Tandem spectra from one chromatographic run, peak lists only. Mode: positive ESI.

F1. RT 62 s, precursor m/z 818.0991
{791.0113, 13} {713.9542, 5} {686.0851, 11} {677.9870, 11} {645.9988, 14}
{645.0104, 22} {644.8009, 9} {644.0124, 31} {622.0154, 10} {576.9684, 9}
{576.4586, 12} {541.2775, 8} {531.0698, 11} {529.0945, 5} {484.0801, 14}
{449.9930, 11} {446.4899, 11} {419.1169, 8} {283.0819, 20} {255.0227, 6}
{197.0786, 100} {197.0468, 9} {196.1015, 13} {195.0995, 16}

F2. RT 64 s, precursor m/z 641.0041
{637.9778, 25} {603.0234, 33} {602.9680, 27} {602.0867, 13} {602.0202, 100}
{597.0806, 25} {589.0603, 21} {582.0189, 28} {561.9760, 20} {557.1001, 50}
{555.3883, 21} {533.1044, 27} {521.1431, 26} {518.0122, 15} {468.0747, 22}
{446.0507, 25} {441.0784, 23} {432.9700, 24} {403.0556, 34} {381.8112, 18}
{356.9823, 27} {309.0004, 57}

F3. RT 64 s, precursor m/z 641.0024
{641.0012, 26} {637.9697, 11} {630.0884, 9} {619.9659, 10} {603.0491, 14}
{602.0355, 100} {595.1170, 15} {582.0228, 18} {547.9999, 30} {540.4856, 20}
{485.9961, 15} {481.1925, 17} {474.5677, 20} {468.8364, 14} {459.0312, 27}
{446.9494, 10} {425.9914, 15} {396.0498, 17} {323.1107, 20} {300.9870, 30}
{293.0918, 19}

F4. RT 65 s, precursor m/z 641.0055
{623.0892, 19} {622.0151, 12} {615.5887, 14} {603.0507, 9} {603.0074, 15}
{602.0228, 100} {584.0184, 11} {582.0231, 13} {548.1719, 19} {539.9965, 13}
{518.0227, 13} {498.0018, 15} {469.1260, 16} {464.0816, 10} {454.0424, 9}
{451.0460, 13} {438.1000, 7} {429.0905, 17} {425.1561, 21} {413.1503, 11}
{375.0120, 14} {365.0015, 16} {349.0804, 8} {332.8705, 19} {323.0809, 10}
{310.9801, 17} {308.2539, 20} {308.1000, 15} {297.1284, 18} {281.0890, 16}
{275.0873, 15}

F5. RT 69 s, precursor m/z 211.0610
{177.9745, 11} {177.0880, 11} {174.9561, 10} {166.0564, 10} {165.0594, 8}
{148.0487, 13} {147.0762, 8} {147.0425, 100} {139.1103, 10} {137.9633, 11}
{133.1025, 7} {131.0730, 7} {128.0315, 15} {123.9854, 14} {121.0623, 8}
{120.0485, 13} {119.0834, 16} {119.0454, 16} {105.0686, 12}

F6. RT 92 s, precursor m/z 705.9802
{688.0028, 7} {685.9929, 16} {665.9597, 9} {645.9766, 8} {644.0102, 30}
{623.0497, 8} {622.0269, 35} {603.0413, 19} {602.0223, 100} {599.9442, 11}
{582.0215, 46} {572.0164, 8} {540.0175, 21} {538.0177, 8} {531.9477, 9}
{531.0673, 8} {518.0048, 11} {497.9972, 10} {477.0408, 8} {456.0001, 10}
{371.0240, 10} {361.0197, 12} {350.9529, 7} {326.0760, 10} {317.1122, 7}
{313.2088, 8} {300.0613, 9} {297.0202, 7} {289.9484, 7} {275.0717, 10}
{245.1232, 10} {224.0994, 10} {223.0952, 10} {164.9179, 9} {158.9981, 15}
{109.0669, 8}

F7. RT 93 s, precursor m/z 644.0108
{644.0082, 100} {623.9855, 8} {606.6411, 8} {602.1444, 12} {602.0151, 46}
{575.0981, 6} {561.9970, 8} {537.9988, 7} {519.9925, 7} {519.8615, 18}
{490.1586, 9} {445.1454, 7} {440.1719, 17} {439.1583, 6} {423.1651, 5}
{419.9827, 8} {408.1037, 6} {394.9715, 13} {388.0091, 7} {383.1182, 11}
{362.0060, 19} {355.3201, 5} {297.0682, 15} {290.9836, 13} {287.9446, 8}
{272.0130, 12} {245.0666, 9} {244.0357, 15} {239.0662, 11} {237.1015, 12}
{215.0721, 19} {208.9788, 13} {184.9974, 7} {179.0167, 17}

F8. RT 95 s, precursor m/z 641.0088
{614.9541, 35} {605.2166, 26} {602.9427, 50} {602.0283, 100} {585.0845, 30}
{540.0145, 78} {538.6030, 52} {536.0408, 37} {497.0988, 34} {493.5905, 45}
{481.0856, 40} {457.1745, 34} {441.1817, 68} {439.1649, 78} {421.1654, 40}
{409.1133, 40} {404.9349, 32} {398.0945, 39} {394.0223, 32} {387.4082, 49}
{369.0720, 43} {368.0378, 30} {361.0693, 64} {341.0524, 46} {339.1157, 26}
{338.9725, 47} {336.1169, 28} {331.9901, 47} {308.9727, 30} {307.1534, 26}
{293.0863, 38} {277.0676, 44} {263.0659, 37} {258.0179, 38} {253.9767, 42}
{223.1006, 54}

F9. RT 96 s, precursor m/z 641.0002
{606.1708, 12} {604.0149, 22} {603.0150, 13} {602.0264, 100} {601.8442, 13}
{585.0503, 14} {560.1284, 19} {554.0337, 14} {540.0150, 16} {529.1754, 18}
{504.0083, 15} {460.9907, 19} {458.1694, 11} {457.1738, 21} {453.1013, 13}
{447.1253, 12} {443.1855, 17} {443.1541, 13} {440.1616, 30} {439.1521, 45}
{438.1374, 26} {396.9865, 23} {393.9682, 14} {391.0070, 12} {387.1332, 19}
{378.0291, 11} {356.0103, 14} {352.0630, 27} {346.8665, 15} {319.9562, 24}
{317.0925, 14} {308.3410, 24} {301.0288, 13} {279.0962, 18} {271.0477, 11}
{239.0598, 14}

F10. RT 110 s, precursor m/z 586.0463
{586.0432, 36} {560.0201, 13} {558.0174, 100} {539.9888, 24} {497.0078, 16}
{478.8803, 10} {477.0005, 12} {475.9937, 24} {461.0213, 10} {454.8096, 15}
{434.0023, 22} {398.1634, 9} {395.0509, 14} {393.9579, 9} {378.8492, 10}
{362.8760, 15} {354.8759, 6} {354.3001, 5} {352.8986, 13} {337.9799, 13}
{331.9446, 22} {318.8113, 15} {289.0858, 22} {287.9510, 11} {265.9443, 11}
{249.0714, 10} {247.0594, 12} {227.9950, 18} {207.0709, 27}

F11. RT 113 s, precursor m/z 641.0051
{641.0110, 33} {630.9908, 28} {606.2559, 10} {603.0845, 6} {603.0266, 16}
{602.0285, 100} {599.1315, 11} {598.9661, 9} {582.0178, 15} {575.1974, 6}
{562.0328, 13} {558.0075, 8} {540.0032, 19} {526.0425, 6} {517.9896, 11}
{476.9185, 14} {476.0056, 11} {439.0234, 11} {434.9019, 10} {424.1118, 7}
{393.9876, 6} {328.7873, 14} {311.7554, 6} {310.8198, 13} {292.0175, 11}
{246.9157, 7} {246.0822, 6} {226.9831, 12} {105.0300, 17}

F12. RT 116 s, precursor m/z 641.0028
{640.9957, 37} {638.0580, 11} {635.7283, 5} {622.0134, 5} {604.0193, 11}
{603.0246, 12} {602.0188, 100} {574.2749, 9} {574.1488, 4} {562.0075, 13}
{540.0276, 14} {540.0016, 11} {538.9861, 8} {525.0895, 14} {518.0165, 8}
{497.9908, 10} {477.9784, 10} {455.9778, 11} {444.8852, 9} {443.3062, 8}
{443.1968, 8} {438.0621, 10} {435.9269, 9} {414.9001, 12} {409.9615, 10}
{371.1595, 5} {354.8597, 9} {307.1145, 10} {305.9582, 7} {293.1672, 10}
{257.0664, 9}

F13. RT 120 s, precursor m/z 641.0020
{639.1215, 9} {631.4998, 11} {606.4349, 10} {603.0341, 28} {602.9889, 17}
{602.1422, 11} {602.0281, 100} {599.9664, 9} {593.0278, 7} {569.0670, 6}
{559.9201, 15} {540.0944, 11} {538.0319, 13} {534.9108, 8} {513.3728, 6}
{512.9398, 6} {512.0210, 17} {500.0322, 12} {481.1271, 10} {474.9708, 14}
{434.0422, 16} {430.8532, 11} {428.4473, 12} {337.9568, 5} {337.0993, 11}
{325.1496, 13} {296.9284, 7} {251.0265, 11} {220.9346, 9} {168.9507, 6}

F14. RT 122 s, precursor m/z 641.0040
{640.9990, 31} {639.2243, 17} {619.9631, 13} {604.0355, 18} {603.2835, 14}
{602.2207, 15} {602.0270, 100} {589.9610, 17} {568.1943, 8} {566.6890, 12}
{539.0176, 11} {538.1006, 14} {533.2002, 14} {521.9854, 7} {517.9999, 20}
{455.9989, 18} {450.0272, 14} {428.0920, 15} {415.9752, 7} {373.0168, 10}
{340.9693, 16} {338.0358, 11} {322.0857, 10} {311.0092, 13} {293.1096, 13}
{248.8239, 9} {229.0788, 12} {223.0379, 8}

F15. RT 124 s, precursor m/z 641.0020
{631.0333, 10} {622.0229, 15} {604.0121, 5} {603.0361, 18} {602.0218, 100}
{587.7994, 8} {582.0014, 9} {562.0436, 6} {540.0112, 5} {537.9736, 6}
{526.2010, 8} {522.5951, 9} {518.0326, 12} {517.9977, 18} {512.9135, 6}
{493.6027, 9} {493.3206, 4} {480.8655, 7} {468.1416, 9} {456.9889, 15}
{456.0141, 7} {455.9858, 8} {429.0961, 7} {413.9844, 8} {399.1008, 10}
{347.9416, 11} {343.0710, 7} {303.0743, 13} {290.9316, 10} {282.0731, 9}

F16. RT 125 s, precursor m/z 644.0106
{644.0089, 100} {639.9715, 15} {619.9673, 10} {604.0255, 6} {603.0281, 8}
{602.0273, 36} {601.9021, 10} {599.9506, 9} {596.2203, 7} {582.0114, 19}
{579.9512, 7} {561.9980, 15} {561.0671, 8} {558.2605, 9} {548.1661, 12}
{539.9904, 10} {521.9883, 9} {517.9940, 16} {485.9425, 11} {467.0861, 13}
{449.9574, 9} {431.0084, 11} {399.1585, 15} {386.2623, 8} {377.1212, 10}
{374.0519, 8} {373.1026, 8} {371.9537, 7} {361.1044, 14} {355.0993, 12}
{320.2226, 7} {259.0014, 5} {223.0951, 11} {125.9883, 9}

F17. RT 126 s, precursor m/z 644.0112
{644.0139, 100} {604.0269, 11} {602.1329, 9} {602.0342, 40} {601.9675, 6}
{597.9605, 6} {583.0250, 13} {582.0346, 9} {562.0564, 9} {561.9792, 8}
{542.9248, 8} {541.0072, 9} {519.9997, 16} {518.0148, 15} {483.0532, 14}
{464.8495, 11} {459.0763, 9} {425.9114, 12} {418.0806, 7} {414.9557, 7}
{401.1049, 9} {373.9706, 11} {353.9636, 7} {333.0602, 29} {309.9597, 13}
{296.9474, 11} {290.0070, 13} {271.9661, 14} {232.9678, 13} {214.9938, 10}
{207.9799, 16} {204.9689, 11} {186.9630, 14} {175.9718, 9}

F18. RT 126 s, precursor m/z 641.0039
{620.0018, 6} {605.0760, 9} {603.0380, 25} {602.1310, 13} {602.0229, 100}
{601.9421, 10} {581.3356, 7} {563.9952, 12} {561.9166, 9} {561.1520, 6}
{550.0422, 10} {545.0804, 11} {540.0101, 13} {539.9042, 9} {538.0305, 9}
{520.0046, 13} {517.1044, 7} {475.9900, 10} {455.9910, 7} {437.9726, 9}
{430.0938, 15} {424.1390, 5} {414.9831, 19} {205.0788, 12}

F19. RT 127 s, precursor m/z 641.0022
{637.9731, 13} {604.0305, 14} {603.9353, 18} {603.0303, 8} {602.0228, 100}
{601.8819, 7} {592.0688, 9} {582.0103, 13} {563.3067, 10} {562.9977, 10}
{540.9928, 17} {540.0085, 13} {533.1473, 10} {527.9641, 13} {486.0890, 10}
{481.8207, 12} {473.1292, 7} {467.0649, 16} {457.9170, 11} {435.9829, 15}
{412.9383, 15} {400.1420, 19} {392.2250, 6} {375.0013, 13} {364.8043, 12}
{293.9350, 11} {290.9734, 21} {286.1030, 13}

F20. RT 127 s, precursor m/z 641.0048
{640.9965, 52} {618.9661, 13} {606.1971, 13} {604.0224, 7} {602.0296, 100}
{601.9601, 11} {582.0417, 6} {582.0046, 18} {562.0121, 16} {558.0301, 16}
{538.0317, 10} {515.9296, 10} {493.0413, 16} {492.7453, 8} {477.9838, 15}
{469.0260, 9} {456.0051, 9} {455.9639, 10} {395.7601, 8} {388.0662, 10}
{387.0935, 17} {385.0991, 21} {371.9730, 10} {334.9277, 14} {298.8759, 10}
{290.9203, 17} {248.9835, 12} {235.7345, 13} {223.0950, 22} {173.0785, 14}

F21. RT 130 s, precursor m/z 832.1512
{829.0491, 8} {769.9654, 6} {755.9353, 9} {700.9819, 9} {685.8630, 12}
{684.8680, 4} {645.0656, 19} {645.0085, 5} {644.0106, 9} {643.9385, 7}
{611.1649, 7} {590.5698, 11} {506.9819, 9} {497.0104, 12} {457.0454, 14}
{439.0289, 9} {428.9543, 4} {407.0050, 11} {397.2439, 8} {237.1132, 11}
{213.1055, 11} {211.1308, 100} {211.0951, 9}

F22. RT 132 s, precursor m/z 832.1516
{786.2736, 5} {730.4106, 11} {724.9301, 5} {713.9588, 17} {712.4821, 7}
{698.1201, 7} {695.1749, 8} {691.8757, 9} {675.9513, 8} {662.8563, 11}
{644.0055, 47} {612.1353, 6} {582.2777, 8} {566.1457, 13} {559.0270, 11}
{465.8933, 7} {443.8932, 16} {437.1949, 14} {431.1248, 11} {389.4350, 12}
{372.9337, 12} {369.8900, 10} {367.0882, 20} {355.1349, 11} {341.0883, 9}
{295.1312, 9} {252.1575, 8} {227.0131, 8} {211.1306, 100} {211.0911, 12}
{209.0988, 9} {139.0371, 16}

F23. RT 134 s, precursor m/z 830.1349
{805.0904, 8} {790.0726, 12} {783.1071, 7} {723.9927, 10} {707.9523, 7}
{697.9674, 6} {695.8951, 9} {660.9769, 5} {659.9341, 8} {648.4240, 8}
{648.2166, 10} {646.0150, 7} {645.0442, 15} {644.0047, 100} {640.5665, 16}
{633.9854, 9} {623.0176, 9} {603.9766, 8} {602.0276, 8} {593.9721, 7}
{575.6231, 5} {567.0612, 18} {565.7646, 11} {564.0164, 11} {561.9849, 6}
{499.9561, 12} {486.7215, 9} {473.5570, 13} {467.0807, 10} {462.5106, 10}
{346.1118, 15} {247.0959, 15} {213.1158, 7} {209.1559, 17} {209.1144, 65}
{207.1853, 5}

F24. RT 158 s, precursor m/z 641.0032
{641.0026, 20} {636.0217, 7} {622.0295, 10} {619.9993, 14} {602.9433, 11}
{602.0222, 100} {588.0701, 7} {582.0175, 17} {564.0526, 9} {540.0051, 13}
{539.1968, 11} {518.0052, 16} {479.9997, 9} {471.1073, 12} {435.1062, 8}
{425.1773, 13} {402.9840, 10} {397.1239, 12} {393.1897, 7} {390.9307, 11}
{385.1985, 11} {376.1800, 12} {370.0801, 10} {369.0880, 9} {365.1458, 9}
{348.1640, 10} {342.1048, 10} {329.0666, 14} {326.1307, 12} {299.0568, 9}
{281.1464, 8} {276.1332, 7} {251.1600, 9} {248.9796, 8} {220.0158, 10}
{206.9687, 10}

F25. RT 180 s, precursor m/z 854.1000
{766.3380, 14} {731.3734, 13} {724.7047, 12} {722.2076, 13} {705.6881, 14}
{695.0831, 16} {689.9684, 13} {658.1442, 21} {644.9927, 15} {644.0944, 17}
{644.0082, 100} {633.2177, 19} {622.0245, 26} {612.6758, 24} {610.9132, 16}
{597.1397, 13} {590.0210, 12} {572.9497, 13} {538.6184, 13} {531.0576, 15}
{525.1081, 18} {504.1696, 15} {488.1112, 14} {439.1581, 21} {437.9602, 13}
{437.1259, 15} {415.5100, 17} {381.1575, 15} {305.1309, 13} {295.1091, 17}
{292.0728, 13} {234.0796, 13} {233.0778, 43} {225.1183, 15} {221.0527, 13}
{220.1018, 17}

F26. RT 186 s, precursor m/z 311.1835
{311.1826, 100} {309.1656, 7} {307.1499, 10} {295.1183, 11} {279.1189, 6}
{242.0525, 17} {241.0833, 16} {220.1052, 13} {220.0297, 5} {218.8696, 8}
{215.1161, 12} {213.1278, 14} {196.1011, 9} {190.0781, 13} {189.0597, 15}
{183.0351, 14} {167.0813, 15} {166.0808, 14} {147.0768, 12}

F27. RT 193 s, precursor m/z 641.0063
{639.3078, 19} {603.0259, 24} {602.0135, 100} {582.0135, 25} {577.2686, 27}
{560.1556, 17} {556.0714, 20} {532.0528, 21} {483.0583, 18} {478.9867, 20}
{478.0814, 24} {437.1140, 23} {435.1692, 20} {416.2141, 19} {397.1120, 20}
{396.2210, 19} {381.1266, 17} {381.0769, 17} {369.1320, 19} {367.1960, 28}
{358.2020, 21} {354.1942, 24} {343.1186, 19} {341.1434, 19} {339.1388, 18}
{327.1375, 37} {323.1572, 20} {317.1469, 21} {311.1454, 19} {289.1902, 25}
{279.1257, 21} {267.1453, 19} {255.0922, 19} {211.1321, 24} {198.0569, 21}
{146.0848, 22}

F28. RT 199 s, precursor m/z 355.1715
{355.1714, 100} {353.1596, 19} {315.2021, 13} {297.1754, 9} {291.1292, 8}
{289.1730, 9} {282.1335, 8} {281.1400, 8} {279.1578, 9} {277.1660, 9}
{272.2209, 9} {267.0340, 8} {256.1671, 9} {252.1498, 8} {252.1036, 9}
{248.1569, 8} {226.1132, 12} {223.1473, 9} {219.0183, 8} {217.0679, 9}
{203.0512, 10} {202.1289, 11} {201.1260, 14} {201.0963, 16} {197.1161, 9}
{194.1218, 11} {194.0775, 8} {177.0168, 8} {175.1051, 10} {172.0974, 8}
{160.1155, 9} {155.0810, 13} {149.0995, 10} {138.0896, 9} {109.0613, 12}
{99.0809, 9}

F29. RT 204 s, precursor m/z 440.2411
{437.2528, 15} {397.1328, 10} {387.0772, 11} {377.1442, 12} {375.1389, 11}
{352.1775, 11} {327.1295, 16} {323.1425, 16} {303.1590, 12} {299.1440, 12}
{295.0736, 14} {292.1897, 15} {290.0655, 18} {269.0950, 13} {253.1185, 13}
{247.1355, 15} {232.0534, 10} {219.1650, 11} {218.0545, 10} {211.1099, 11}
{208.0979, 11} {202.1080, 15} {199.0260, 14} {195.1146, 11} {194.0454, 14}
{185.0810, 12} {184.0727, 100} {181.1028, 13} {166.0875, 14} {151.0723, 11}
{151.0354, 14} {133.0982, 14} {124.9789, 15} {123.1140, 14} {109.0644, 15}
{104.1048, 25}

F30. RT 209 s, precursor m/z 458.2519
{456.2935, 9} {455.9851, 6} {426.2214, 25} {408.2069, 10} {403.1796, 6}
{403.1497, 8} {395.2203, 6} {363.1271, 7} {340.2325, 6} {338.1582, 6}
{322.1060, 9} {317.0380, 8} {309.1897, 7} {297.1430, 8} {287.0763, 9}
{283.1707, 6} {269.0488, 7} {245.0847, 7} {236.0637, 9} {221.0770, 8}
{215.0646, 6} {211.0759, 6} {209.0982, 8} {191.0765, 8} {185.0726, 25}
{184.0741, 100} {179.1064, 8} {177.0489, 6} {153.0985, 7} {143.0067, 9}
{136.0359, 6} {125.0017, 8} {109.0635, 11} {108.0828, 6} {104.1107, 15}
{97.0967, 7}

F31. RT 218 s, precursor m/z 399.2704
{399.2745, 52} {345.1479, 9} {339.1446, 10} {338.2701, 32} {337.2680, 100}
{329.1369, 10} {320.2260, 10} {319.2613, 22} {310.2047, 11} {289.1069, 9}
{269.9313, 10} {259.0214, 13} {248.1184, 11} {243.1400, 10} {241.1534, 10}
{237.0882, 13} {229.9166, 10} {228.1007, 9} {225.1120, 10} {201.0508, 10}
{188.0616, 13} {187.1010, 18} {186.1417, 12} {181.0842, 9} {173.0296, 13}
{161.0148, 13} {149.0187, 10} {147.0549, 10} {146.1242, 14} {139.0348, 10}
{133.9715, 16} {127.0736, 12} {124.0283, 10} {119.0712, 11} {115.9312, 9}
{113.0557, 12}

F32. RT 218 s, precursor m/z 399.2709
{399.2715, 86} {397.2570, 27} {397.2156, 18} {379.2431, 14} {338.4015, 10}
{338.2771, 11} {338.2519, 14} {337.2679, 100} {327.1538, 15} {305.1740, 11}
{303.1826, 12} {301.1797, 11} {288.1521, 11} {287.1734, 11} {285.1846, 11}
{282.1469, 11} {254.0818, 14} {244.0462, 10} {242.1640, 11} {221.1331, 10}
{218.0823, 13} {215.1460, 10} {211.1474, 10} {210.0982, 11} {203.1382, 16}
{199.1133, 13} {193.0856, 11} {182.1126, 11} {175.1538, 12} {173.0385, 12}
{167.1040, 11} {165.0960, 11} {140.1124, 11} {124.0862, 12} {123.1158, 11}
{115.9584, 11}

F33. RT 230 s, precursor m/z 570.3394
{553.3277, 4} {552.3239, 5} {538.2145, 3} {534.3248, 8} {505.2782, 3}
{498.2614, 4} {469.1042, 3} {452.2652, 3} {452.2284, 3} {433.2792, 3}
{412.2076, 3} {411.2257, 3} {363.9840, 3} {362.1656, 3} {351.0743, 3}
{334.1489, 4} {319.1587, 3} {314.9778, 3} {269.1446, 3} {258.1103, 3}
{221.0860, 3} {197.1262, 3} {195.0885, 3} {185.0770, 10} {184.0724, 100}
{175.0577, 3} {174.1199, 3} {170.1084, 3} {167.1080, 4} {166.0522, 3}
{155.1076, 3} {152.0804, 4} {147.0421, 3} {124.9993, 5} {105.0956, 3}
{104.1041, 22}

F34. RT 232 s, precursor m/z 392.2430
{390.2022, 46} {333.1978, 53} {329.1774, 45} {305.2076, 37} {287.2052, 38}
{273.1831, 40} {272.2140, 51} {270.2065, 43} {253.1896, 84} {252.9733, 42}
{247.1590, 38} {245.2267, 73} {243.9328, 48} {236.0983, 46} {212.1001, 58}
{199.1449, 66} {197.0435, 36} {186.1437, 39} {175.1454, 74} {173.1304, 56}
{171.1191, 88} {169.0963, 58} {163.1158, 41} {162.1376, 40} {161.1331, 100}
{151.0685, 43} {149.0949, 62} {149.0186, 54} {147.1154, 92} {139.1105, 37}
{135.1040, 44} {133.1274, 44} {129.0627, 46} {119.0692, 39} {116.0601, 40}
{109.0621, 39}

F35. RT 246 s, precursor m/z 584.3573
{582.2798, 6} {581.3948, 9} {566.3478, 7} {558.0160, 21} {557.6476, 6}
{554.3328, 6} {505.2554, 6} {488.1650, 6} {476.0002, 13} {471.2881, 6}
{456.2311, 6} {446.1884, 6} {376.1169, 6} {371.1792, 7} {366.1717, 6}
{365.1743, 7} {359.1565, 6} {349.1995, 6} {333.1756, 5} {324.0880, 6}
{323.1834, 11} {303.1539, 6} {291.1430, 6} {274.1178, 8} {273.1497, 7}
{232.1319, 9} {229.0976, 6} {219.0388, 6} {196.0367, 8} {185.0748, 14}
{184.0720, 100} {184.0451, 7} {179.1070, 8} {164.0781, 6} {137.0936, 7}
{104.1081, 6}

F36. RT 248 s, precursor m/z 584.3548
{584.3566, 10} {567.3612, 7} {558.0119, 19} {553.3411, 6} {534.3209, 7}
{531.3576, 6} {516.3135, 6} {508.8441, 6} {499.2352, 6} {456.8282, 8}
{424.1701, 6} {412.2018, 22} {408.6791, 6} {404.2188, 5} {388.2344, 6}
{386.1614, 7} {359.1598, 7} {339.1394, 6} {327.1423, 6} {311.9467, 7}
{308.1255, 7} {306.0764, 7} {280.0919, 7} {268.0725, 6} {249.0021, 6}
{235.0325, 6} {233.0851, 7} {206.1072, 7} {199.1441, 7} {197.1483, 7}
{186.0807, 7} {184.0730, 100} {146.0933, 9} {121.1031, 6} {109.0664, 11}
{104.1050, 12}

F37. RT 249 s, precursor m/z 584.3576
{581.2368, 5} {568.2568, 5} {566.3395, 6} {558.0183, 12} {551.2409, 8}
{549.3410, 5} {538.3581, 5} {535.3316, 5} {534.3210, 7} {517.3127, 5}
{516.3099, 7} {505.1275, 5} {435.1967, 5} {412.2253, 6} {412.1998, 7}
{386.1610, 7} {362.0112, 5} {352.2198, 5} {338.0377, 6} {328.0526, 5}
{302.1446, 5} {262.0731, 5} {258.1128, 5} {229.1426, 5} {227.0837, 5}
{212.1546, 5} {187.0437, 5} {184.0723, 100} {157.0857, 4} {148.0471, 5}
{124.9995, 5} {124.9829, 5} {110.1068, 5} {109.1002, 5} {104.1064, 27}
{103.8504, 5}

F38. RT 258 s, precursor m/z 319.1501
{317.1913, 18} {257.1252, 4} {245.2302, 5} {233.0825, 4} {228.0513, 5}
{220.1212, 5} {219.1057, 4} {215.0702, 21} {213.1095, 5} {210.1383, 5}
{208.1341, 5} {203.1123, 4} {201.0570, 12} {200.0768, 4} {197.1287, 5}
{196.1205, 6} {190.0571, 17} {189.0527, 100} {187.1183, 5} {185.1378, 7}
{175.1012, 4} {175.0391, 7} {173.0831, 4} {173.0506, 5} {171.0795, 17}
{169.0949, 4} {164.1030, 6} {159.0542, 5} {147.1132, 5} {143.0849, 13}
{136.0100, 6} {134.0522, 4} {131.0836, 5} {111.0714, 5} {108.0772, 5}
{105.0689, 6}

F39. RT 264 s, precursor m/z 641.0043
{641.0095, 28} {639.4033, 19} {638.3706, 37} {624.3807, 19} {602.0234, 100}
{599.9938, 16} {492.2854, 16} {487.1681, 15} {487.0777, 17} {473.7214, 16}
{459.3205, 16} {371.1686, 19} {370.1996, 15} {366.2533, 15} {353.2173, 20}
{351.0910, 16} {317.1862, 26} {312.0620, 17} {301.1005, 22} {293.1247, 18}
{287.0725, 21} {285.1023, 17} {277.0733, 22} {271.0829, 21} {231.1109, 15}
{215.1820, 17} {193.0769, 22} {184.0660, 32} {157.0833, 16} {155.1004, 23}
{147.0404, 40} {133.1043, 18} {126.0972, 16} {109.0890, 17} {107.0814, 23}
{98.9917, 27}

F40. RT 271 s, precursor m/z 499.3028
{497.2524, 44} {484.3141, 51} {483.2988, 76} {387.2171, 50} {353.2332, 40}
{340.1419, 51} {303.1704, 63} {277.1652, 78} {265.0494, 41} {236.1063, 39}
{235.1674, 56} {233.1526, 40} {231.1773, 41} {219.1346, 40} {219.1030, 48}
{215.1456, 70} {213.1592, 44} {199.1459, 48} {189.1634, 47} {187.1455, 43}
{185.1306, 97} {177.1274, 43} {175.1547, 57} {173.1284, 46} {171.1198, 45}
{163.1080, 48} {161.1297, 87} {159.1172, 52} {153.0548, 48} {149.1294, 57}
{148.0774, 43} {138.1340, 41} {134.0977, 45} {125.0570, 40} {119.0870, 48}
{109.1010, 100}

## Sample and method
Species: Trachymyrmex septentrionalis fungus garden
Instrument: maXis
Extract: dichloromethane-methanol 2:1
Material: fungus garden
Method: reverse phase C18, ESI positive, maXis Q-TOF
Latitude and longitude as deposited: 34.58 N, 78.45 W
Project: IIN - Fungus-growing T. septentrionalis Gardens Extracts LC-MS/MS
